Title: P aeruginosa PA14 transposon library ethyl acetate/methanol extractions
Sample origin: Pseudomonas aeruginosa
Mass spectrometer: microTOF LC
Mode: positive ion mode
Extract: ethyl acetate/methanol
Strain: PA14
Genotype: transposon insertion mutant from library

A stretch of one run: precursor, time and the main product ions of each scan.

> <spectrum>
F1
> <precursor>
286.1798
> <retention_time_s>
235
# m/z;Height
159.0658;49
162.0571;30
172.0759;26
175.0670;33
184.0723;56
186.0897;23
198.0913;40
212.1086;27
270.1862;20
286.1812;100
$$$$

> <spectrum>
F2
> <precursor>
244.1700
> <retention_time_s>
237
# m/z;Height
158.0595;4
159.0683;86
160.0700;12
168.0814;10
172.0761;25
184.0764;30
185.0824;19
186.0860;6
242.1535;31
244.1698;100
$$$$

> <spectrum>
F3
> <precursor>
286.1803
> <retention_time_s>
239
# m/z;Height
146.0570;22
158.0611;27
159.0689;51
160.0741;33
162.0538;33
183.0697;27
184.0714;33
198.0933;66
270.1847;33
286.1817;100
$$$$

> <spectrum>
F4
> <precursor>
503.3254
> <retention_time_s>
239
# m/z;Height
162.0563;4
193.8774;3
242.1563;3
244.1707;100
245.1754;23
246.1803;3
258.1454;5
260.1654;27
261.1632;4
292.8852;3
$$$$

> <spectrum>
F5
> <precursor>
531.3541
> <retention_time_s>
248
# m/z;Height
159.0712;11
184.0732;8
260.1612;60
270.1845;100
271.1878;23
272.2010;81
273.2025;16
274.1805;34
284.6855;9
327.0894;9
$$$$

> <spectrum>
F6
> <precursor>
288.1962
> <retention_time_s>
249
# m/z;Height
158.0617;11
159.0693;50
162.0554;18
172.0756;13
175.0642;26
184.0763;23
188.0699;15
198.0916;23
286.1808;41
288.1960;100
$$$$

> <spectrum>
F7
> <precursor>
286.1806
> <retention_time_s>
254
# m/z;Height
146.0604;15
159.0684;71
162.0551;23
172.0757;35
175.0627;53
184.0739;53
186.0831;15
188.0707;23
198.0908;44
286.1796;100
$$$$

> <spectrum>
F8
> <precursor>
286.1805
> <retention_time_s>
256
# m/z;Height
158.0599;13
159.0682;59
162.0529;12
172.0743;30
175.0616;34
183.0678;16
184.0748;37
185.0809;12
198.0913;52
286.1816;100
$$$$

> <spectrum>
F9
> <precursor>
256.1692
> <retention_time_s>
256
# m/z;Height
159.0689;58
172.0774;26
175.0621;44
184.0748;44
185.0842;41
186.0558;100
188.0723;23
202.0884;10
234.9424;9
256.1710;56
$$$$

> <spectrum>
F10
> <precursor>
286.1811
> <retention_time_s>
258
# m/z;Height
158.0603;16
159.0681;69
162.0540;15
172.0763;23
175.0626;38
183.0669;15
184.0753;53
188.0706;14
198.0909;53
286.1812;100
$$$$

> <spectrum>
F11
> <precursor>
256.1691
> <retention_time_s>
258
# m/z;Height
146.0588;19
147.0681;9
159.0670;69
172.0764;27
175.0622;67
184.0743;19
186.0565;100
188.0708;11
202.0862;11
256.1720;20
$$$$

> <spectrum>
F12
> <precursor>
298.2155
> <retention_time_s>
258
# m/z;Height
158.0597;13
159.0669;68
160.0708;12
172.0752;30
173.0928;15
184.0736;32
198.0933;11
210.0956;9
296.1939;16
298.2151;100
$$$$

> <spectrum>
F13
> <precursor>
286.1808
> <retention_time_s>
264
# m/z;Height
158.0605;18
159.0682;100
162.0547;24
172.0765;35
175.0627;36
183.0680;14
184.0753;44
186.0846;19
198.0902;44
286.1811;100
$$$$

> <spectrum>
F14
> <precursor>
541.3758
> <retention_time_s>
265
# m/z;Height
184.0646;3
258.1468;3
270.1855;100
271.1875;13
272.2007;65
273.2021;17
274.1925;3
286.1825;3
342.1651;2
349.6693;2
$$$$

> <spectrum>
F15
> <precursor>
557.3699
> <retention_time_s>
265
# m/z;Height
270.1845;100
271.1870;18
272.1987;85
273.2089;29
274.1837;8
284.1995;13
286.1807;55
287.1762;8
288.1937;66
289.1991;11
$$$$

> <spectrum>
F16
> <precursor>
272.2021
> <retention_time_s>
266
# m/z;Height
159.0691;42
160.0716;5
168.0810;3
172.0762;19
173.0816;5
184.0762;26
185.0822;13
186.0884;5
270.1867;38
272.2021;100
$$$$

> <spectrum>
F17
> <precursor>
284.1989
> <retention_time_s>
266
# m/z;Height
158.0601;23
159.0685;65
162.0550;22
172.0751;23
175.0636;16
184.0748;58
186.0593;18
188.0717;17
198.0896;100
284.2015;20
$$$$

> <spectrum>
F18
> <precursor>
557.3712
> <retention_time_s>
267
# m/z;Height
159.0682;5
175.0631;3
185.0878;3
270.1850;100
271.1909;15
272.2021;66
273.2057;12
286.1800;30
287.1821;9
288.1959;49
$$$$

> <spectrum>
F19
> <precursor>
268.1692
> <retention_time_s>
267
# m/z;Height
159.0683;47
160.0725;3
168.0824;9
172.0766;22
173.0829;3
184.0765;100
185.0832;45
186.0902;15
198.0928;8
199.1024;2
$$$$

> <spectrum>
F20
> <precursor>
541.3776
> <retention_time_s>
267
# m/z;Height
172.0736;2
270.1857;100
271.1911;14
272.2021;93
273.2005;6
274.1837;3
275.1842;3
286.1864;5
391.8739;2
395.4783;2
$$$$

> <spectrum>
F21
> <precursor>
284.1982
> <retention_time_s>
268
# m/z;Height
158.0590;26
159.0692;93
160.0749;33
172.0769;39
175.0628;52
183.0677;35
184.0765;87
186.0596;33
198.0929;100
284.1978;41
$$$$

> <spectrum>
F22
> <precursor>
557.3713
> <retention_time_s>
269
# m/z;Height
270.1872;100
271.1912;36
272.2024;75
273.2112;11
284.1946;5
286.1828;29
287.1805;11
288.1946;52
289.1966;6
551.3425;4
$$$$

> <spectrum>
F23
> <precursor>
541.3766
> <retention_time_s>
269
# m/z;Height
172.0785;3
260.1717;2
270.1854;100
271.1891;14
272.2002;64
273.2026;14
274.1880;3
387.8218;3
395.9859;2
430.9601;2
$$$$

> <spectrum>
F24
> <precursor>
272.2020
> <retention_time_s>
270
# m/z;Height
159.0688;29
168.0818;3
172.0763;18
173.0803;3
175.0639;5
184.0764;21
185.0833;10
186.0892;5
270.1870;40
272.2027;100
$$$$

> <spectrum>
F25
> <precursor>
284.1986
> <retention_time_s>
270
# m/z;Height
158.0596;22
159.0691;64
162.0558;23
172.0764;36
175.0653;26
183.0687;24
184.0763;60
186.0589;22
198.0918;100
212.1088;22
$$$$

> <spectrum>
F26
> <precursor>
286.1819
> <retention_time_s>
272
# m/z;Height
159.0692;93
162.0561;23
172.0768;26
175.0629;38
183.0681;14
184.0760;41
186.0864;21
188.0732;13
198.0922;50
286.1819;100
$$$$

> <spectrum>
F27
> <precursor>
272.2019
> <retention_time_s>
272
# m/z;Height
159.0687;33
160.0721;4
168.0818;4
172.0767;16
173.0815;4
184.0763;29
185.0831;16
186.0886;6
270.1869;48
272.2026;100
$$$$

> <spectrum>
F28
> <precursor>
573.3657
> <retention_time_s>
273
# m/z;Height
244.1682;4
272.2109;6
273.2003;4
284.1972;10
286.1806;81
287.1849;19
288.1959;100
289.1997;12
298.2239;13
299.2141;9
$$$$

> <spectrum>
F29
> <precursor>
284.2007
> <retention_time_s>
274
# m/z;Height
158.0635;20
159.0691;86
162.0545;20
172.0763;32
183.0676;23
184.0749;73
185.0818;20
186.0576;36
198.0914;100
284.2024;97
$$$$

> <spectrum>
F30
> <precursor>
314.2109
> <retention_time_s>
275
# m/z;Height
146.0589;25
158.0650;18
159.0715;37
160.0773;21
172.0770;28
176.0670;30
184.0745;25
196.0749;26
212.1088;22
314.2122;100
$$$$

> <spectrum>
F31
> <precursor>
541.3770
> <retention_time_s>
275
# m/z;Height
159.0714;1
270.1862;100
271.1875;13
272.2032;70
273.2043;10
$$$$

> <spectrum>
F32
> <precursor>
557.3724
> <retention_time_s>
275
# m/z;Height
185.0788;6
270.1860;100
271.1903;28
272.2011;94
273.2051;13
284.2006;15
285.2021;5
286.1804;43
287.1913;6
288.1964;36
$$$$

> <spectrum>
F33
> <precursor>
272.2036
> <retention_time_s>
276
# m/z;Height
159.0693;59
160.0732;7
168.0817;3
172.0776;21
173.0824;5
184.0770;19
185.0838;12
186.0899;5
270.1878;25
272.2040;100
$$$$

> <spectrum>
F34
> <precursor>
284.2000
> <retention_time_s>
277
# m/z;Height
158.0586;22
159.0671;53
162.0552;23
172.0760;37
175.0627;47
184.0758;76
185.0843;33
186.0574;44
198.0913;100
284.1996;22
$$$$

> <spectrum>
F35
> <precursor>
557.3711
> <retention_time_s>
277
# m/z;Height
184.0734;3
270.1864;26
271.1927;5
272.2013;100
273.2031;9
274.2015;2
286.1818;23
287.1831;6
288.1973;27
289.1953;3
$$$$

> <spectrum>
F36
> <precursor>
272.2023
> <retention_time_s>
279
# m/z;Height
159.0686;27
160.0703;3
168.0812;3
172.0760;13
173.0831;3
184.0768;9
185.0839;7
186.0882;3
270.1872;17
272.2019;100
$$$$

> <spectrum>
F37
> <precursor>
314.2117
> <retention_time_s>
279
# m/z;Height
159.0682;52
162.0547;21
172.0768;27
175.0609;28
184.0766;27
188.0693;13
196.0787;13
198.0933;13
202.0821;12
314.2126;100
$$$$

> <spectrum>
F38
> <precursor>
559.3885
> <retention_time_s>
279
# m/z;Height
175.0587;4
270.1856;28
271.1884;6
272.1991;100
273.2055;15
284.2024;3
286.1841;4
288.1985;61
289.1990;35
298.2143;4
$$$$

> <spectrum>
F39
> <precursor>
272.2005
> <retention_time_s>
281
# m/z;Height
147.0654;2
159.0677;24
160.0693;3
172.0750;11
175.0618;6
184.0771;13
185.0840;4
186.0663;5
270.1867;25
272.2018;100
$$$$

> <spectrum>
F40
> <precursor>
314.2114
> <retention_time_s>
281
# m/z;Height
158.0617;13
159.0677;37
160.0740;10
162.0551;18
172.0764;33
175.0627;13
184.0763;18
188.0721;9
198.0912;10
314.2122;100
$$$$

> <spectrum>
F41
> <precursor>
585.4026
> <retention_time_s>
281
# m/z;Height
288.1933;95
289.2047;13
290.2046;6
296.2017;34
297.2033;7
298.2189;100
299.2217;36
300.2010;21
301.2012;5
314.2109;5
$$$$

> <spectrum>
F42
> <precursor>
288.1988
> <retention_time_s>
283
# m/z;Height
158.0603;4
159.0692;40
162.0548;9
172.0768;9
175.0638;20
176.0681;4
186.0860;9
188.0708;5
286.1835;7
288.1986;100
$$$$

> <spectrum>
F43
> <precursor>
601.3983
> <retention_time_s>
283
# m/z;Height
144.0461;4
286.1872;9
288.1979;62
289.1953;13
296.2019;5
311.1842;4
312.1920;5
313.1979;6
314.2122;100
315.2144;27
$$$$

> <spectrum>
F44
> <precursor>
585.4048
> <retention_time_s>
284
# m/z;Height
160.0748;5
172.0789;7
270.1744;4
288.1975;45
289.1948;11
296.2046;23
297.1973;6
298.2176;100
299.2204;22
300.2083;5
$$$$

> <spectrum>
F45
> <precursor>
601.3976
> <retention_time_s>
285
# m/z;Height
159.0733;7
288.1962;72
289.1969;14
296.1894;4
297.1994;4
298.2176;5
313.1914;4
314.2103;100
315.2190;18
316.2115;4
$$$$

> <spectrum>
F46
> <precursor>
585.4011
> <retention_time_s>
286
# m/z;Height
159.0638;5
261.3214;6
288.1967;52
289.2037;7
296.1983;40
297.2045;13
298.2174;100
299.2227;31
300.2016;20
387.7587;6
$$$$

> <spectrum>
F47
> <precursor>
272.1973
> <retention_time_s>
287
# m/z;Height
159.0659;30
168.0835;12
172.0757;31
175.0600;13
184.0740;28
185.0831;16
186.0846;12
188.0688;19
270.1821;26
272.2003;100
$$$$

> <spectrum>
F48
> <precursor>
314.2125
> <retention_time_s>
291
# m/z;Height
158.0615;8
159.0680;45
172.0769;19
175.0638;25
176.0688;9
184.0756;23
188.0708;9
198.0922;9
296.2018;9
314.2127;100
$$$$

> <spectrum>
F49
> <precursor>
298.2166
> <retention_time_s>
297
# m/z;Height
159.0677;34
160.0732;12
172.0754;30
184.0767;30
185.0802;14
186.0889;7
198.0923;4
210.0903;6
296.1952;6
298.2179;100
$$$$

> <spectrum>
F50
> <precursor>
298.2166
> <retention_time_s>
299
# m/z;Height
159.0690;42
168.0835;4
172.0759;17
173.0817;4
184.0749;31
185.0830;16
186.0894;10
198.0944;4
210.0896;6
298.2174;100
$$$$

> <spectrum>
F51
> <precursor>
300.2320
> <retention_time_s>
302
# m/z;Height
159.0683;38
160.0735;4
168.0803;3
172.0754;20
173.0800;6
184.0765;24
185.0826;13
186.0903;9
298.2168;74
300.2328;100
$$$$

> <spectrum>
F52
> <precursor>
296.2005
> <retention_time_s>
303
# m/z;Height
159.0688;49
168.0803;14
172.0750;33
183.0671;8
184.0757;100
185.0831;57
186.0910;12
198.0937;21
210.0941;10
296.1997;23
$$$$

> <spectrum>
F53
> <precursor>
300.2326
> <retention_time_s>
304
# m/z;Height
159.0675;30
160.0722;4
168.0770;2
172.0754;19
173.0826;3
184.0753;17
185.0833;10
186.0878;6
298.2175;50
300.2326;100
$$$$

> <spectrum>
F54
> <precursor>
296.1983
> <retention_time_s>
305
# m/z;Height
159.0691;28
162.0564;11
168.0790;9
172.0750;27
184.0761;100
185.0835;61
186.0932;19
198.0904;14
199.0984;8
212.1086;5
$$$$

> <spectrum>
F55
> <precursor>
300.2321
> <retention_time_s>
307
# m/z;Height
159.0686;34
160.0719;3
168.0796;3
172.0773;18
173.0825;4
184.0771;16
185.0843;11
186.0857;4
298.2172;49
300.2336;100
$$$$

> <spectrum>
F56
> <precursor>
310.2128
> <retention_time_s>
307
# m/z;Height
159.0686;100
160.0749;15
172.0759;52
175.0643;15
183.0721;12
184.0747;24
186.0935;13
198.0883;12
200.1071;15
310.2122;25
$$$$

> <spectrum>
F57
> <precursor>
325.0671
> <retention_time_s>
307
# m/z;Height
159.0709;28
160.0765;47
172.0717;97
173.0871;25
175.0887;24
183.0640;50
184.0750;100
198.0915;74
199.0980;40
224.1007;26
$$$$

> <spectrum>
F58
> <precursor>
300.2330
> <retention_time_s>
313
# m/z;Height
159.0685;27
160.0722;3
168.0824;2
172.0760;16
173.0817;3
184.0762;13
185.0827;6
186.0896;3
298.2173;27
300.2336;100
$$$$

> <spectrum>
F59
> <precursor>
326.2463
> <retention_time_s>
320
# m/z;Height
159.0686;10
160.0734;9
172.0753;43
173.0810;11
184.0748;20
185.0837;7
198.0916;18
199.0990;5
324.2319;46
326.2468;100
$$$$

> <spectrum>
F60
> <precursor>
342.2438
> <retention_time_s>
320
# m/z;Height
158.0636;11
159.0682;23
172.0762;26
175.0616;9
184.0734;23
198.0929;15
210.0895;8
324.2357;14
340.2273;20
342.2449;100
$$$$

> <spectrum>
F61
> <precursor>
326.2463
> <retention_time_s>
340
# m/z;Height
100.0166;6
120.0469;6
159.0657;21
160.0712;6
172.0704;16
184.0769;13
185.0862;10
242.1602;6
324.2032;7
326.2469;100
$$$$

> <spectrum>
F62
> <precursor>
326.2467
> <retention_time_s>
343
# m/z;Height
98.9740;8
146.0289;21
159.0679;35
172.0663;23
184.0717;15
185.0861;21
186.0902;27
198.0898;9
273.1404;13
326.2477;100
$$$$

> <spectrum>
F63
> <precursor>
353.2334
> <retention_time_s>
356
# m/z;Height
137.0565;24
172.0767;100
181.0891;19
186.0922;63
187.1039;25
203.0542;44
218.9205;18
289.0149;17
296.2988;21
324.3291;22
$$$$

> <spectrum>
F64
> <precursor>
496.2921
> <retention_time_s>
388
# m/z;Height
175.0637;8
210.0814;8
266.1357;9
325.1920;9
348.1828;9
358.2694;9
460.8652;9
493.2857;8
494.3481;8
496.2959;100
$$$$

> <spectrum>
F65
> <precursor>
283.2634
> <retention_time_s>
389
# m/z;Height
87.8954;9
102.0993;11
121.1041;10
174.0498;14
175.0609;20
185.1221;12
186.0529;100
198.0902;15
200.0722;26
226.1190;10
$$$$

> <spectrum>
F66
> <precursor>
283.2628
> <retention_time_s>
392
# m/z;Height
152.0566;12
174.0459;14
175.0654;37
180.0741;12
186.0521;100
191.1624;20
198.0893;18
200.2031;10
214.0904;13
226.1009;18
$$$$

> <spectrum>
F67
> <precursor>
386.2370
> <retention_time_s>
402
# m/z;Height
71.0869;7
111.0931;9
177.1699;9
198.2247;10
324.3245;100
325.3341;18
338.3488;11
341.2242;7
347.2793;9
383.3087;7
$$$$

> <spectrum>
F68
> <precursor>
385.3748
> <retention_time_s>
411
# m/z;Height
86.0642;7
97.1058;6
111.0793;7
153.1276;6
163.1456;17
311.2850;7
324.3249;100
325.3286;37
382.3802;7
383.2781;7
$$$$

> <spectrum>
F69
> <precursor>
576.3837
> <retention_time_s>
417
# m/z;Height
133.0858;9
246.0834;8
273.2098;6
301.2120;7
321.3165;6
421.2485;9
485.6536;10
537.3106;33
538.3126;15
576.3849;100
$$$$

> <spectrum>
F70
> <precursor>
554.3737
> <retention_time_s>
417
# m/z;Height
123.1036;9
133.0858;10
283.2521;18
287.1428;8
288.2022;11
340.3210;9
363.2795;10
400.3599;8
551.6292;13
554.3662;100
$$$$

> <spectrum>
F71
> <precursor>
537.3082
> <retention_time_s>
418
# m/z;Height
179.1000;6
262.1664;7
329.2486;6
401.1638;7
426.8928;6
437.2403;5
533.3255;5
533.8635;6
535.3185;7
537.3066;100
$$$$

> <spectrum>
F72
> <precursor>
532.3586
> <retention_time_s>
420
# m/z;Height
176.0678;12
258.1467;26
261.1767;13
272.1995;25
288.1917;13
312.1961;12
384.6765;16
403.1906;17
406.1776;12
532.3598;100
$$$$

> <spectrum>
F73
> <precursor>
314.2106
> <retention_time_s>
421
# m/z;Height
146.0638;19
161.0765;8
175.0601;18
184.0738;12
188.0701;22
200.0683;9
240.1511;9
301.0915;10
312.3690;10
314.2102;100
$$$$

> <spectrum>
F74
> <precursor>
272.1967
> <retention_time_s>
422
# m/z;Height
159.0666;27
160.0716;9
170.0564;9
172.0741;30
175.0639;23
184.0784;28
190.0892;9
198.0898;17
270.1890;37
272.1992;100
$$$$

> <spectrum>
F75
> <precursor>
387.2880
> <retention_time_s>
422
# m/z;Height
81.0715;10
133.1084;9
135.1236;8
140.1183;8
159.0604;8
180.1772;9
286.1726;15
324.3256;100
325.3286;21
326.3284;8
$$$$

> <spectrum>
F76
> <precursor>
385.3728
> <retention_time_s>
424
# m/z;Height
324.3232;100
325.3242;38
326.3342;6
327.3442;5
339.3421;6
383.3036;6
$$$$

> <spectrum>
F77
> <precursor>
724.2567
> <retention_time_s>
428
# m/z;Height
359.0441;7
399.0782;6
415.1104;6
435.1252;4
667.2033;11
669.1989;5
683.2335;100
684.2355;21
685.2336;25
686.2341;5
$$$$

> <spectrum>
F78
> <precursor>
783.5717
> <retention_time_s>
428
# m/z;Height
281.1744;3
301.1410;10
391.2843;12
392.2856;3
393.2970;100
394.2996;25
395.3065;2
413.2660;86
414.2646;22
415.2793;4
$$$$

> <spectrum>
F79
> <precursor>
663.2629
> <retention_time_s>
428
# m/z;Height
174.1368;9
223.0617;9
245.1752;8
260.1619;14
270.1838;18
272.2003;100
274.1791;21
275.1889;8
276.1637;18
509.1785;10
$$$$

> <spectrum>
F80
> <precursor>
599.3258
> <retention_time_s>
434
# m/z;Height
258.1527;1
260.1620;7
261.1677;1
262.1699;1
286.1804;2
288.1904;1
312.1985;1
314.2231;1
578.3372;1
599.3274;100
$$$$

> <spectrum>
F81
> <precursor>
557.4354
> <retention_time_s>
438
# m/z;Height
137.1087;5
177.1606;6
256.1332;6
260.1476;5
270.1108;4
270.1899;5
275.1732;5
286.1717;11
292.1548;7
557.4369;100
$$$$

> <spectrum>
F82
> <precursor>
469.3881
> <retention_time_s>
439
# m/z;Height
102.0923;6
175.0544;4
258.8436;5
311.2940;13
328.3233;11
368.3539;18
369.3551;4
384.3140;4
467.2572;5
469.3833;100
$$$$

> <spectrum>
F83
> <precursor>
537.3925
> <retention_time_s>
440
# m/z;Height
286.2040;1
287.1125;1
369.2032;3
534.3408;1
535.3432;2
537.3946;100
$$$$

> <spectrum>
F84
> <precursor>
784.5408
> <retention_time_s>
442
# m/z;Height
122.0976;100
123.0959;14
124.0902;12
295.1379;5
439.2151;3
495.2625;6
551.3342;5
553.3358;4
607.3992;7
781.6062;4
$$$$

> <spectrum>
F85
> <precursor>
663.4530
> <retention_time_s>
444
# m/z;Height
327.0862;10
383.1400;44
439.2036;54
440.2027;18
495.2657;100
496.2645;33
551.3250;65
552.3341;24
607.4002;19
608.3928;13
$$$$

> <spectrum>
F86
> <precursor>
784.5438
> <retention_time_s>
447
# m/z;Height
122.0977;100
123.0949;21
124.0815;12
125.0774;5
363.1578;6
550.2483;5
551.3703;8
607.3798;11
608.4065;4
781.5128;4
$$$$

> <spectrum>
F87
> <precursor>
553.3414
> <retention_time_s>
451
# m/z;Height
231.2002;6
258.1431;7
260.1637;14
441.2209;23
442.2176;9
497.2862;100
498.2917;27
515.2887;7
550.6350;76
551.6319;29
$$$$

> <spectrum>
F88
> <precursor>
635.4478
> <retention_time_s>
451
# m/z;Height
224.1315;3
226.9487;3
242.1827;3
260.0585;4
296.2036;3
363.2480;5
509.3073;12
616.5865;3
633.4372;3
635.4530;100
$$$$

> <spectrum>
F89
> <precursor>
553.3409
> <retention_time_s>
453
# m/z;Height
239.1262;10
260.1672;25
273.2124;11
298.3488;36
302.1799;18
497.2809;65
498.2816;12
550.6328;100
551.3524;12
551.6294;59
$$$$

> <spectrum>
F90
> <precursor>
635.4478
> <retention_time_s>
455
# m/z;Height
158.9481;4
165.0159;4
226.9591;3
260.1591;4
265.1797;4
363.2530;4
467.4427;3
509.2990;3
510.3047;4
635.4526;100
$$$$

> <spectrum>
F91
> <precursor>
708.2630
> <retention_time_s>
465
# m/z;Height
383.0856;12
433.1240;9
651.2112;20
652.2141;6
653.1940;10
667.2390;100
668.2448;44
669.2356;51
670.2389;11
685.2520;8
$$$$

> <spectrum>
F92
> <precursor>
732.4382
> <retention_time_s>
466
# m/z;Height
258.1479;30
260.1636;22
286.1730;21
338.1243;14
452.1965;25
470.2029;22
526.2737;94
676.3704;12
678.3919;15
732.4358;100
$$$$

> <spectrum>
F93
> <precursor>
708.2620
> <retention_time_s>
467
# m/z;Height
299.0256;14
317.0499;8
333.0553;8
651.2046;16
653.1979;13
667.2407;100
668.2490;33
669.2356;38
670.2367;12
685.2524;8
$$$$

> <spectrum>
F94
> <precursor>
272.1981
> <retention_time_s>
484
# m/z;Height
159.0676;45
172.0737;18
174.0526;11
184.0742;45
185.0847;25
188.0645;12
189.0898;12
198.0896;12
270.1859;100
272.1948;75
$$$$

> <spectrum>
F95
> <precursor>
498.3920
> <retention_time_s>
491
# m/z;Height
158.9630;19
159.0675;4
161.0836;5
178.1030;5
186.0901;6
192.1412;6
260.1630;100
261.1682;20
454.3710;6
459.4121;5
$$$$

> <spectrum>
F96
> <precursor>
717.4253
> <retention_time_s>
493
# m/z;Height
109.0993;6
115.0776;5
151.1066;9
256.2244;4
289.1982;8
441.2140;9
497.2727;100
498.2819;22
499.2936;5
577.5168;7
$$$$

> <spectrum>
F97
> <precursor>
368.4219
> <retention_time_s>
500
# m/z;Height
105.0633;7
136.0733;5
284.2880;5
324.3290;16
368.4218;100
$$$$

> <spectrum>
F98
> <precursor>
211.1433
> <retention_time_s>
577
# m/z;Height
70.0680;23
96.9928;14
98.0590;15
110.0617;23
124.9780;18
133.9833;15
142.9830;100
153.0607;16
172.9694;26
176.9742;12
$$$$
